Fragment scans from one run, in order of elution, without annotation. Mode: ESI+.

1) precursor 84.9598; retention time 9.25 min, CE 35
56.1922 ... 90, 63.5963 ... 100, 66.2573 ... 75, 68.9069 ... 79, 72.1612 ... 81,
75.0469 ... 80, 80.6994 ... 92

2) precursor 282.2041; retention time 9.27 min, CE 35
134.0968 ... 2, 250.1788 ... 100, 282.2056 ... 30

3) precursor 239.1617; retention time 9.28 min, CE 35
57.0490 ... 12, 69.0703 ... 11, 74.9545 ... 10, 81.0702 ... 15, 95.0859 ... 16,
118.0959 ... 11, 124.8926 ... 10, 137.0602 ... 15, 174.9623 ... 11, 193.1593 ... 29,
221.1541 ... 23, 239.1627 ... 100

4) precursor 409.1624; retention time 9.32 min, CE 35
289.1058 ... 1, 409.1638 ... 100

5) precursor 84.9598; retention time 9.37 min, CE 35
54.9388 ... 90, 58.9150 ... 100, 60.9916 ... 92, 73.1805 ... 92

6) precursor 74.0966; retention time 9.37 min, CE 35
58.4228 ... 6, 58.7791 ... 6, 68.3682 ... 6, 74.0969 ... 100

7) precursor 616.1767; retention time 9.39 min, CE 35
140.0035 ... 1, 497.1424 ... 1, 498.1522 ... 16, 557.1154 ... 1, 557.1656 ... 35,
616.1793 ... 100

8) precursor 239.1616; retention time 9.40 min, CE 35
54.9161 ... 19, 67.9470 ... 17, 80.0874 ... 17, 96.1303 ... 19, 113.9745 ... 17,
193.1593 ... 28, 239.1627 ... 100

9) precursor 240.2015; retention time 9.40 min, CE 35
52.9142 ... 94, 55.9577 ... 86, 113.0804 ... 90, 141.1654 ... 100, 142.9783 ... 92,
203.1272 ... 100

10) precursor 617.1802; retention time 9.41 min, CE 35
55.8974 ... 2, 149.9820 ... 2, 150.0007 ... 3, 150.0098 ... 2, 157.0572 ... 2,
230.8015 ... 2, 398.2451 ... 3, 498.1529 ... 5, 499.1551 ... 14, 504.3128 ... 2,
557.1653 ... 9, 558.1688 ... 36, 612.2597 ... 3, 617.1821 ... 100

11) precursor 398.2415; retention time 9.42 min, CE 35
398.2433 ... 100

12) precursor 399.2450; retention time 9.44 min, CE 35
398.2433 ... 20, 399.2466 ... 100

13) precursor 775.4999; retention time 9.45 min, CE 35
398.2432 ... 66, 399.2464 ... 100, 400.2491 ... 49

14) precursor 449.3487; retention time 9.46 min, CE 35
74.0969 ... 100, 376.2607 ... 8, 449.3505 ... 5

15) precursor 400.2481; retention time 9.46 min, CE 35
399.2464 ... 42, 400.2492 ... 100

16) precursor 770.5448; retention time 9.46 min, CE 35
195.0037 ... 3, 302.1875 ... 7, 303.1909 ... 4, 376.2610 ... 66, 377.2643 ... 100,
378.2670 ... 50, 393.2872 ... 3, 394.2914 ... 5, 395.2346 ... 57, 395.2938 ... 3,
395.7362 ... 18, 404.2402 ... 3, 414.2080 ... 4, 582.8618 ... 5

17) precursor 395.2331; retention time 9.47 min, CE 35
57.0702 ... 3, 210.1329 ... 3, 275.1762 ... 6, 276.1801 ... 4, 293.2065 ... 4,
294.1903 ... 4, 302.1876 ... 10, 303.1910 ... 8, 304.1939 ... 5, 348.1607 ... 3,
376.2607 ... 3, 377.2643 ... 79, 378.2671 ... 100, 395.2345 ... 71

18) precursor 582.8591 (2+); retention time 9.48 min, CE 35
302.1877 ... 3, 395.2346 ... 100, 395.7361 ... 35, 404.2399 ... 5, 414.2078 ... 4,
582.8613 ... 5

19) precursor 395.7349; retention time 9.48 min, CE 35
57.0703 ... 9, 58.0737 ... 2, 275.1763 ... 5, 294.2093 ... 2, 295.1935 ... 3,
302.1874 ... 7, 303.1911 ... 3, 304.1934 ... 6, 377.2642 ... 4, 378.2671 ... 100,
379.2699 ... 12, 395.7361 ... 31

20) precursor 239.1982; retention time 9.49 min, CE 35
66.9662 ... 9, 72.0527 ... 9, 89.9688 ... 10, 239.1992 ... 100

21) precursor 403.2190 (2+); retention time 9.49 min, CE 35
73.0472 ... 20, 91.0576 ... 14, 119.0494 ... 11, 173.5354 ... 10, 237.0804 ... 16,
275.1759 ... 10, 285.0107 ... 20, 302.1877 ... 34, 355.0711 ... 36, 376.2611 ... 15,
403.2206 ... 100, 430.1807 ... 59, 431.1837 ... 15, 448.1912 ... 13

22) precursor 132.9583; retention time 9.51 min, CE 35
58.9517 ... 7, 68.9826 ... 57, 73.0650 ... 26, 75.0596 ... 7, 86.9932 ... 100,
101.0088 ... 11, 105.0038 ... 83, 119.0195 ... 45

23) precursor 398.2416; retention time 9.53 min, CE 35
398.2430 ... 100

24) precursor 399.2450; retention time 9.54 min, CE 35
398.2430 ... 21, 399.2463 ... 100

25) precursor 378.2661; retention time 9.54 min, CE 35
57.0702 ... 19, 58.0735 ... 5, 136.9316 ... 36, 154.9423 ... 33, 172.9528 ... 16,
192.9577 ... 9, 197.9843 ... 7, 210.1328 ... 5, 210.9687 ... 18, 228.9794 ... 5,
303.1898 ... 5, 304.1931 ... 10, 321.2113 ... 6, 378.2668 ... 100

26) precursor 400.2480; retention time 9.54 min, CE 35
63.0238 ... 2, 243.8529 ... 2, 400.2491 ... 100

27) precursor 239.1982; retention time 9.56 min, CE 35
55.9944 ... 9, 57.0702 ... 19, 81.0703 ... 9, 83.9008 ... 7, 111.0903 ... 8,
123.0445 ... 9, 161.2117 ... 8, 239.1989 ... 100

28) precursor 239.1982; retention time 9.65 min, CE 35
54.0481 ... 7, 55.9789 ... 7, 82.0108 ... 7, 102.9478 ... 7, 119.0858 ... 7,
214.9736 ... 7, 231.9832 ... 7, 239.1989 ... 100

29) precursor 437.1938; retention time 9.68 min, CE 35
303.1216 ... 1, 437.1953 ... 100

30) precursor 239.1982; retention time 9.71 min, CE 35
50.9342 ... 6, 58.9858 ... 8, 61.0294 ... 7, 69.0702 ... 8, 93.0703 ... 18,
109.1013 ... 9, 119.0860 ... 10, 193.1593 ... 18, 239.1989 ... 100

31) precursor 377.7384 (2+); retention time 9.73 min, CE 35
136.9317 ... 29, 154.9424 ... 23, 172.9529 ... 8, 192.9582 ... 17, 210.9686 ... 25,
228.9790 ... 8, 321.2112 ... 12, 401.1773 ... 7, 447.1833 ... 7, 457.2044 ... 59,
458.2086 ... 11, 475.2151 ... 100, 476.2189 ... 27, 489.2317 ... 9

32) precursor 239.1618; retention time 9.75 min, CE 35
57.0702 ... 4, 89.8782 ... 3, 93.0703 ... 7, 119.0859 ... 9, 123.0443 ... 4,
175.1481 ... 4, 193.1593 ... 9, 215.9175 ... 4, 226.2144 ... 4, 239.1628 ... 100

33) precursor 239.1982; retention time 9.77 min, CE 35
69.0338 ... 8, 93.0703 ... 12, 112.8909 ... 7, 152.9846 ... 8, 186.2191 ... 8,
239.1988 ... 100

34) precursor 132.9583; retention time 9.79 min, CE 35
56.9424 ... 9, 60.9967 ... 7, 68.9825 ... 61, 73.0651 ... 26, 86.9634 ... 8,
86.9931 ... 89, 88.0216 ... 9, 101.0087 ... 18, 105.0038 ... 100, 119.0196 ... 52

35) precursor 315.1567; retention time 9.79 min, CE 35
81.0699 ... 9, 86.0968 ... 23, 95.0857 ... 13, 110.0242 ... 10, 152.9299 ... 10,
211.7729 ... 11, 241.7516 ... 10, 254.2485 ... 22, 270.2700 ... 11, 315.1583 ... 100

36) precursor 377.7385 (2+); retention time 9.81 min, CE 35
136.9316 ... 25, 154.9422 ... 21, 172.9529 ... 9, 192.9581 ... 14, 197.9849 ... 7,
210.9686 ... 20, 321.2119 ... 12, 429.1731 ... 7, 447.1850 ... 8, 457.2043 ... 54,
458.2072 ... 11, 475.2152 ... 100, 476.2186 ... 19, 489.2300 ... 7

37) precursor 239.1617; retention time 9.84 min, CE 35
81.0703 ... 16, 93.0704 ... 16, 96.8921 ... 11, 239.1628 ... 100

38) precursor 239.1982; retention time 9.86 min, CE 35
57.0702 ... 13, 81.0701 ... 9, 95.0858 ... 14, 151.0165 ... 7, 151.1119 ... 8,
224.8706 ... 7, 239.1991 ... 100

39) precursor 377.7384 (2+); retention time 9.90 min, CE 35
136.9317 ... 24, 154.9422 ... 20, 172.9529 ... 11, 192.9579 ... 13, 197.9846 ... 8,
210.9685 ... 23, 321.2111 ... 13, 339.2219 ... 7, 401.1784 ... 7, 447.1839 ... 8,
457.2041 ... 59, 458.2069 ... 13, 475.2149 ... 100, 476.2183 ... 24

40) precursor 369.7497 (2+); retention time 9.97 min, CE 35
57.0701 ... 47, 81.0702 ... 21, 156.9750 ... 33, 173.5351 ... 24, 182.0067 ... 40,
200.0175 ... 30, 238.0336 ... 24, 306.2802 ... 100, 307.2837 ... 33, 323.3075 ... 20,
431.2069 ... 33, 459.2368 ... 34, 695.4523 ... 30, 696.4534 ... 25

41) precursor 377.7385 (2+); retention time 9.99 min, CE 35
136.9317 ... 26, 154.9423 ... 18, 172.9529 ... 9, 192.9579 ... 14, 197.9845 ... 9,
210.9686 ... 23, 228.9795 ... 7, 321.2115 ... 13, 429.1715 ... 7, 457.2044 ... 54,
458.2079 ... 10, 475.2152 ... 100, 476.2182 ... 25, 489.2316 ... 10

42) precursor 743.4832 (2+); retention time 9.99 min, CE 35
67.0545 ... 2, 69.0703 ... 2, 81.0703 ... 4, 83.0861 ... 3, 95.0861 ... 5,
97.1016 ... 2, 176.9931 ... 4, 195.0036 ... 100, 549.4899 ... 13, 571.4725 ... 7,
575.5056 ... 11, 576.5094 ... 4, 743.4860 ... 51

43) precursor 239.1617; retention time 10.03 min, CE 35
65.9686 ... 12, 69.0703 ... 16, 78.9051 ... 12, 95.0495 ... 12, 95.0857 ... 19,
102.9746 ... 11, 109.0966 ... 11, 137.0966 ... 15, 149.9766 ... 13, 149.9954 ... 22,
188.7725 ... 12, 239.1627 ... 100

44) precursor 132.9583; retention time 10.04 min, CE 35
60.9316 ... 7, 68.9825 ... 66, 73.0651 ... 17, 86.9932 ... 100, 91.0244 ... 9,
101.0087 ... 14, 105.0038 ... 94, 119.0194 ... 62

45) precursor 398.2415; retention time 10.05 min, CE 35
91.0093 ... 2, 94.0057 ... 2, 120.0649 ... 2, 214.2562 ... 2, 277.9828 ... 2,
398.2430 ... 100

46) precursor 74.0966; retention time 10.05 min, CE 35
55.0545 ... 6, 59.1673 ... 4, 63.6505 ... 5, 70.6170 ... 4, 74.0969 ... 100

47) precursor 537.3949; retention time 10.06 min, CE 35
93.0995 ... 1, 152.1963 ... 2, 162.0765 ... 2, 205.1578 ... 1, 224.9742 ... 1,
281.2961 ... 5, 282.2805 ... 12, 288.0073 ... 1, 299.3067 ... 3, 361.4134 ... 2,
376.2601 ... 3, 537.3969 ... 100

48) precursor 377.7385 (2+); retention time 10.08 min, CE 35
136.9317 ... 25, 154.9422 ... 20, 172.9529 ... 8, 192.9579 ... 13, 197.9847 ... 7,
210.9687 ... 17, 228.9794 ... 7, 321.2117 ... 10, 339.2213 ... 7, 429.1723 ... 7,
457.2042 ... 56, 458.2073 ... 11, 475.2150 ... 100, 476.2183 ... 22

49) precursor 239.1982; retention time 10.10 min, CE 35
57.0702 ... 11, 67.9954 ... 8, 88.0610 ... 8, 91.0546 ... 22, 94.0827 ... 9,
109.1016 ... 9, 119.0859 ... 27, 125.8783 ... 8, 165.0021 ... 9, 181.8355 ... 9,
219.1455 ... 8, 239.1991 ... 100

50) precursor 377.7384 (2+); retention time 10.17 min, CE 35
136.9317 ... 26, 154.9423 ... 21, 192.9581 ... 14, 197.9846 ... 8, 210.9688 ... 25,
228.9797 ... 8, 321.2116 ... 12, 429.1725 ... 7, 447.1836 ... 7, 457.2043 ... 57,
458.2073 ... 12, 475.2151 ... 100, 476.2183 ... 25, 489.2316 ... 7

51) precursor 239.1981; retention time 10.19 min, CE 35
95.0858 ... 10, 119.0855 ... 10, 164.0378 ... 9, 210.1746 ... 8, 239.1989 ... 100

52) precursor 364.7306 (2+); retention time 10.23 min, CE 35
136.9317 ... 51, 154.9424 ... 39, 172.9525 ... 23, 192.9578 ... 14, 210.9685 ... 33,
293.1801 ... 9, 375.1647 ... 9, 429.1742 ... 13, 431.1895 ... 28, 447.1848 ... 10,
449.1991 ... 100, 450.2027 ... 20, 685.4158 ... 38, 686.4198 ... 18

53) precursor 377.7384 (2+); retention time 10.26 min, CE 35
99.0918 ... 8, 136.9316 ... 28, 154.9424 ... 23, 172.9525 ... 8, 192.9581 ... 17,
210.9686 ... 21, 228.9785 ... 8, 321.2110 ... 14, 447.1839 ... 11, 457.2041 ... 64,
458.2077 ... 13, 475.2151 ... 100, 476.2174 ... 23, 489.2304 ... 10

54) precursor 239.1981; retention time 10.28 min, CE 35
59.9815 ... 9, 67.9000 ... 10, 81.0701 ... 17, 86.9373 ... 9, 112.0964 ... 8,
135.1095 ... 8, 137.0967 ... 9, 144.8586 ... 8, 239.1989 ... 100

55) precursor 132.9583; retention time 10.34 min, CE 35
67.0840 ... 8, 68.9826 ... 73, 73.0650 ... 21, 80.0027 ... 7, 86.9932 ... 100,
88.0218 ... 10, 91.0244 ... 12, 95.9053 ... 8, 97.0606 ... 7, 105.0038 ... 96,
119.0195 ... 59, 123.0143 ... 9

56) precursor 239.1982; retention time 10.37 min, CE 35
55.0544 ... 7, 72.0980 ... 7, 81.0702 ... 8, 91.1188 ... 7, 102.8637 ... 8,
174.9784 ... 7, 206.0737 ... 8, 239.1991 ... 100

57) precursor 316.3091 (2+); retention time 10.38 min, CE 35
58.0655 ... 74, 140.1440 ... 28, 141.1469 ... 3, 173.5482 ... 4, 316.3102 ... 21,
321.2776 ... 3, 377.3404 ... 4, 394.3659 ... 3, 433.4028 ... 3, 436.4144 ... 6,
450.4294 ... 7, 451.4317 ... 2, 492.4767 ... 100, 493.4794 ... 28

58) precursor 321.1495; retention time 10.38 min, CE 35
60.9859 ... 100, 73.9895 ... 79, 157.9536 ... 87, 174.1624 ... 95

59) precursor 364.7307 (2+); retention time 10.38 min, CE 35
136.9317 ... 48, 154.9423 ... 41, 172.9527 ... 16, 192.9580 ... 17, 210.9688 ... 32,
228.9790 ... 9, 293.1801 ... 8, 431.1894 ... 27, 447.1841 ... 13, 449.1993 ... 100,
450.2021 ... 15, 463.2149 ... 8, 685.4142 ... 31, 686.4199 ... 15

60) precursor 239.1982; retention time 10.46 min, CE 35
57.0702 ... 9, 67.0543 ... 10, 81.0703 ... 10, 102.8980 ... 8, 104.9181 ... 8,
239.1989 ... 100

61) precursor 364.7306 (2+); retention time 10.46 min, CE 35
136.9317 ... 48, 154.9422 ... 40, 172.9527 ... 25, 192.9579 ... 25, 210.9685 ... 40,
228.9793 ... 15, 393.1711 ... 8, 429.1740 ... 10, 431.1881 ... 31, 447.1832 ... 16,
449.1992 ... 100, 450.2028 ... 24, 685.4142 ... 43, 686.4180 ... 14

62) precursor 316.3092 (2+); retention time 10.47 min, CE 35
58.0655 ... 79, 140.1439 ... 29, 141.1470 ... 3, 173.5340 ... 6, 246.0824 ... 3,
316.3104 ... 24, 377.3401 ... 3, 394.3659 ... 4, 433.4035 ... 4, 436.4140 ... 5,
450.4301 ... 8, 451.4331 ... 4, 492.4766 ... 100, 493.4803 ... 29

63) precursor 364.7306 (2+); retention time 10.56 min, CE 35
136.9316 ... 52, 154.9422 ... 44, 172.9532 ... 19, 192.9579 ... 21, 210.9686 ... 38,
228.9793 ... 16, 429.1723 ... 14, 431.1881 ... 32, 447.1841 ... 17, 448.1864 ... 11,
449.1991 ... 100, 450.2024 ... 20, 685.4135 ... 45, 686.4153 ... 18

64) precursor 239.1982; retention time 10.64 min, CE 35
50.0328 ... 13, 91.9058 ... 13, 93.0702 ... 16, 113.0600 ... 20, 158.9261 ... 13,
181.9780 ... 12, 239.1991 ... 100

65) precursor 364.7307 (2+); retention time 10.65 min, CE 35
136.9317 ... 83, 154.9423 ... 59, 172.9527 ... 20, 192.9581 ... 28, 210.9688 ... 57,
228.9793 ... 15, 429.1733 ... 18, 431.1892 ... 35, 447.1834 ... 35, 448.1875 ... 27,
449.1996 ... 100, 450.2025 ... 16, 685.4149 ... 39, 686.4173 ... 22

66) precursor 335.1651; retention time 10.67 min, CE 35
119.0328 ... 78, 122.9559 ... 76, 189.1274 ... 97, 225.8017 ... 82, 335.1663 ... 100

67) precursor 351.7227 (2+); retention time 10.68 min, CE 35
126.1021 ... 12, 136.9315 ... 55, 149.9713 ... 14, 149.9799 ... 17, 149.9974 ... 12,
154.9421 ... 48, 172.9529 ... 20, 197.9845 ... 13, 210.9687 ... 39, 431.1884 ... 29,
449.1990 ... 100, 450.2024 ... 36, 659.3978 ... 38, 660.4014 ... 30

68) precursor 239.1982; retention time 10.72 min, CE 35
81.0703 ... 18, 113.0601 ... 29, 132.9164 ... 16, 133.1015 ... 15, 176.2130 ... 16,
239.1994 ... 100

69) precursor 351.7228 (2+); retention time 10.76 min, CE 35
136.9316 ... 46, 154.9420 ... 41, 172.9528 ... 22, 179.9736 ... 14, 192.9578 ... 12,
210.9684 ... 26, 228.9792 ... 10, 421.1674 ... 12, 431.1889 ... 31, 449.1993 ... 100,
450.2020 ... 24, 463.2131 ... 10, 659.3988 ... 37, 660.4016 ... 14

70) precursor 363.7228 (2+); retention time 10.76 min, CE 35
136.9317 ... 23, 154.9423 ... 20, 172.9528 ... 8, 192.9581 ... 13, 197.9844 ... 7,
210.9685 ... 21, 228.9790 ... 6, 293.1798 ... 10, 373.1466 ... 6, 429.1732 ... 51,
430.1779 ... 8, 447.1837 ... 100, 448.1872 ... 20, 461.2000 ... 8

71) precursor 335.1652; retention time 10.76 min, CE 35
51.0358 ... 65, 53.0576 ... 60, 67.9770 ... 70, 74.0967 ... 100, 81.0701 ... 83,
302.2647 ... 71

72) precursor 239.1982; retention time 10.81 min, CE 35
183.1633 ... 15, 201.0961 ... 13, 239.1990 ... 100

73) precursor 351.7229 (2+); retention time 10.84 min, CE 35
136.9316 ... 56, 154.9422 ... 35, 172.9527 ... 22, 173.5282 ... 8, 192.9576 ... 15,
210.9685 ... 27, 228.9788 ... 12, 313.2068 ... 7, 431.1886 ... 24, 449.1997 ... 100,
450.2025 ... 16, 602.6505 ... 8, 659.3994 ... 32, 660.3992 ... 10

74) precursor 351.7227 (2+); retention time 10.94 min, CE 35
74.0967 ... 15, 95.0859 ... 16, 136.9316 ... 61, 138.2693 ... 14, 154.9423 ... 46,
172.9527 ... 20, 192.9584 ... 23, 210.9688 ... 41, 431.1891 ... 22, 449.2001 ... 100,
450.2026 ... 20, 638.8759 ... 14, 659.3995 ... 38, 660.4025 ... 14

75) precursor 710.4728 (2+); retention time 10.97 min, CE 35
69.0701 ... 7, 81.0704 ... 11, 83.0857 ... 8, 95.0861 ... 11, 109.1014 ... 6,
120.9666 ... 45, 121.1015 ... 6, 164.0090 ... 59, 413.2070 ... 7, 521.4585 ... 22,
547.4749 ... 33, 569.4565 ... 46, 667.4337 ... 17, 710.4764 ... 100

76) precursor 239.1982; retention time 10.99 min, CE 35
51.9958 ... 11, 81.0702 ... 19, 89.0600 ... 16, 95.0860 ... 11, 151.8344 ... 11,
239.1994 ... 100

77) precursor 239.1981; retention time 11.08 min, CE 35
77.9376 ... 18, 134.9847 ... 16, 239.1989 ... 100

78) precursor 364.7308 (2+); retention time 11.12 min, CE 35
136.9317 ... 61, 154.9422 ... 45, 172.9529 ... 18, 192.9579 ... 22, 210.9687 ... 41,
228.9792 ... 15, 429.1730 ... 13, 431.1884 ... 32, 447.1836 ... 25, 448.1861 ... 9,
449.1993 ... 100, 450.2033 ... 18, 685.4142 ... 40, 686.4175 ... 18

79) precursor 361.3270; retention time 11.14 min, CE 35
86.0316 ... 6, 96.0357 ... 7, 103.8920 ... 6, 182.0395 ... 7, 200.1418 ... 7,
226.8615 ... 7, 232.2415 ... 7, 269.9826 ... 10, 274.1946 ... 7, 361.3281 ... 100

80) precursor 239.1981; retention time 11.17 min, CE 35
70.9369 ... 19, 87.9186 ... 22, 115.1312 ... 21, 126.8812 ... 18, 239.1985 ... 100

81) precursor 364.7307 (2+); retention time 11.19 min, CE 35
136.9317 ... 52, 154.9423 ... 44, 172.9529 ... 18, 192.9580 ... 20, 210.9687 ... 36,
228.9793 ... 15, 293.1801 ... 9, 429.1735 ... 10, 431.1886 ... 31, 447.1834 ... 19,
449.1994 ... 100, 450.2027 ... 20, 685.4142 ... 35, 686.4175 ... 14

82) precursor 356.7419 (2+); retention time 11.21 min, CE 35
57.0702 ... 61, 71.0859 ... 49, 156.2116 ... 31, 156.9750 ... 85, 180.3783 ... 32,
182.0068 ... 58, 194.9916 ... 37, 210.6032 ... 30, 238.0349 ... 40, 407.8678 ... 33,
431.2036 ... 39, 583.1496 ... 31, 669.4378 ... 100, 670.4398 ... 38

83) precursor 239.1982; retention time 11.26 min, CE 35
67.9635 ... 14, 87.0716 ... 16, 226.8820 ... 16, 239.1987 ... 100

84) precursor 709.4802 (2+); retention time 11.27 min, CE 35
81.0703 ... 12, 83.0860 ... 8, 95.0860 ... 14, 290.9353 ... 17, 447.1837 ... 9,
449.1994 ... 19, 527.1500 ... 10, 529.1654 ... 13, 549.4899 ... 100, 550.4932 ... 26,
570.1929 ... 12, 572.2082 ... 20, 709.4839 ... 13, 869.4761 ... 11

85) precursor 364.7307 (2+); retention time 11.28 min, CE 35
136.9316 ... 22, 154.9422 ... 32, 172.9528 ... 31, 186.9685 ... 19, 190.9635 ... 11,
210.9686 ... 20, 228.9791 ... 30, 242.9950 ... 13, 447.1837 ... 20, 449.1991 ... 100,
450.2029 ... 19, 463.2152 ... 29, 685.4138 ... 39, 686.4178 ... 18

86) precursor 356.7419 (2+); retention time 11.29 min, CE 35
57.0701 ... 43, 71.0858 ... 38, 156.9752 ... 59, 173.5231 ... 33, 173.5339 ... 92,
173.5477 ... 100, 173.5534 ... 57, 173.5642 ... 31, 182.0069 ... 63, 194.9911 ... 43,
213.0017 ... 31, 431.2067 ... 55, 669.4385 ... 84, 670.4378 ... 44

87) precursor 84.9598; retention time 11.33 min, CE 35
51.7786 ... 91, 52.2287 ... 93, 53.7886 ... 85, 55.4733 ... 80, 56.2337 ... 83,
66.5396 ... 95, 74.7168 ... 83, 76.3576 ... 100

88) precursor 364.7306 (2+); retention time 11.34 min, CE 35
136.9317 ... 54, 154.9423 ... 46, 172.9529 ... 19, 192.9580 ... 22, 210.9687 ... 38,
228.9792 ... 14, 293.1798 ... 9, 311.1903 ... 9, 431.1886 ... 33, 447.1837 ... 18,
449.1992 ... 100, 450.2026 ... 20, 685.4146 ... 35, 686.4179 ... 16

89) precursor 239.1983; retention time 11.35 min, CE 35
57.0703 ... 17, 89.0601 ... 17, 138.8640 ... 16, 159.0225 ... 16, 166.9447 ... 20,
209.9485 ... 20, 239.1987 ... 100

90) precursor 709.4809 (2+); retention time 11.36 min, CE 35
81.0704 ... 10, 83.0860 ... 9, 95.0860 ... 14, 290.9354 ... 16, 429.1733 ... 11,
449.1990 ... 18, 527.1503 ... 9, 529.1664 ... 12, 549.4899 ... 100, 550.4934 ... 26,
570.1934 ... 13, 572.2081 ... 21, 709.4874 ... 18, 869.4768 ... 13

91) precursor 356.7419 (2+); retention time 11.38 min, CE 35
57.0702 ... 16, 69.0702 ... 27, 71.0859 ... 13, 81.0703 ... 15, 83.0860 ... 22,
95.0860 ... 17, 97.1017 ... 28, 109.1016 ... 11, 135.1174 ... 11, 303.3058 ... 11,
310.3116 ... 22, 321.3162 ... 25, 338.3430 ... 100, 339.3469 ... 32

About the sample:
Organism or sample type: Vibrio cholerae
Instrument: Thermo Fusion Orbitrap
Material: bacterial cells
Method: rp pos
Strain: N16961 background
This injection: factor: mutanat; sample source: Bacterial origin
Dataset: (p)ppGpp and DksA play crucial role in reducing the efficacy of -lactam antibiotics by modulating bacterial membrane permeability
